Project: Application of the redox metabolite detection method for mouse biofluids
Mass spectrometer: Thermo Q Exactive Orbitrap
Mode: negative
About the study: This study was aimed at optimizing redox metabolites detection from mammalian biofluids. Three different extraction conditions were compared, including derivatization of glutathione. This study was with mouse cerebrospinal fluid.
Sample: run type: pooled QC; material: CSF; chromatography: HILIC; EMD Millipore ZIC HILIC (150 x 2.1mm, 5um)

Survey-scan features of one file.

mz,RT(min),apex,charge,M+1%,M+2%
260.923,3.19,2.0e5,-,-,-
168.966,3.19,1.0e5,-,-,-
462.901,3.19,6.4e4,-,-,-
412.967,3.19,5.4e4,-,-,-
414.920,3.19,4.6e4,-,-,-
145.014,3.19,4.3e4,-,-,-
90.971,3.19,3.7e4,-,-,-
470.949,3.19,3.5e4,-,-,-
215.020,3.22,4.3e5,1,9,-
123.009,3.22,2.1e5,-,-,-
177.997,3.22,9.6e4,-,-,-
158.010,3.22,9.0e4,-,-,-
301.995,3.22,4.7e4,-,-,-
93.019,3.22,4.6e4,-,-,-
186.114,3.22,4.4e4,-,-,-
149.991,3.22,4.3e4,-,-,-
107.050,3.22,4.1e4,-,-,-
387.957,3.22,3.9e4,-,-,-
96.985,3.22,3.6e4,-,-,-
320.973,3.24,1.8e5,-,-,-
148.988,3.24,6.7e4,-,-,-
184.952,3.24,5.4e4,-,-,-
240.996,3.24,4.1e4,-,-,-
242.004,3.24,3.9e4,-,-,-
246.989,3.24,3.6e4,-,-,-
170.028,3.24,3.5e4,-,-,-
392.986,3.26,1.5e5,-,-,-
150.986,3.27,6.3e5,1,7,-
167.989,3.27,4.9e5,1,9,-
396.999,3.27,4.1e5,1,14,-
123.999,3.27,1.2e5,-,-,-
216.933,3.27,1.0e5,-,-,-
170.002,3.27,7.7e4,-,-,-
488.912,3.27,7.3e4,-,-,-
169.008,3.27,7.2e4,-,-,-
694.894,3.27,5.3e4,-,-,-
143.035,3.27,4.7e4,-,-,-
116.960,3.27,4.5e4,-,-,-
130.999,3.27,3.9e4,-,-,-
138.986,3.29,5.6e5,-,-,-
111.009,3.29,4.5e5,-,-,-
122.003,3.29,2.9e5,-,-,-
898.850,3.29,1.2e5,-,-,-
321.965,3.29,1.0e5,-,-,-
155.962,3.29,9.4e4,-,-,-
239.140,3.29,4.7e4,-,-,-
298.943,3.29,4.0e4,-,-,-
672.910,3.31,4.7e4,1,65,-
179.989,3.32,1.9e5,-,-,-
165.997,3.32,1.2e5,-,-,-
178.984,3.32,1.1e5,-,-,-
464.893,3.32,4.4e4,-,-,-
137.967,3.32,4.2e4,-,-,-
460.330,3.32,3.8e4,-,-,-
450.914,3.32,3.7e4,-,-,-
368.975,3.34,1.3e5,-,-,-
124.991,3.34,1.2e5,-,-,-
283.256,3.34,4.2e4,-,-,-
427.179,3.34,3.6e4,-,-,-
258.977,3.34,3.5e4,-,-,-
448.919,3.37,4.1e5,-,-,-
151.999,3.37,1.5e5,-,-,-
322.980,3.37,1.2e5,-,-,-
121.983,3.37,8.9e4,-,-,-
242.221,3.37,8.1e4,-,-,-
371.066,3.37,7.9e4,-,-,-
426.890,3.37,7.5e4,-,-,-
442.933,3.37,3.3e4,-,-,-
308.959,3.39,8.5e4,-,-,-
854.887,3.39,3.1e5,1,48,36
876.868,3.39,2.9e5,1,35,44
113.036,3.39,6.6e4,-,-,-
139.076,3.39,6.6e4,-,-,-
426.701,3.39,6.1e4,-,-,-
125.012,3.39,4.9e4,-,-,-
340.963,3.39,4.3e4,-,-,-
126.986,3.39,4.0e4,-,-,-
428.902,3.41,3.9e4,-,-,-
183.066,3.42,4.8e5,-,-,-
293.968,3.42,4.4e5,-,-,-
167.994,3.42,4.0e5,-,-,-
106.736,3.42,1.2e5,-,-,-
84.975,3.42,1.1e5,-,-,-
430.940,3.42,1.0e5,-,-,-
404.929,3.42,1.0e5,-,-,-
80.980,3.42,9.8e4,-,-,-
225.186,3.42,6.1e4,-,-,-
257.239,3.42,5.7e4,-,-,-
322.989,3.42,4.0e4,-,-,-
345.046,3.42,3.8e4,-,-,-
297.244,3.42,3.8e4,-,-,-
454.317,3.42,3.6e4,-,-,-
383.951,3.44,1.3e5,-,-,-
430.928,3.44,4.7e5,-,-,-
138.968,3.44,3.3e5,-,-,-
139.963,3.44,3.0e5,-,-,-
340.953,3.44,2.7e5,-,-,-
212.965,3.44,2.4e5,-,-,-
155.962,3.44,2.4e5,-,-,-
93.035,3.44,2.1e5,-,-,-
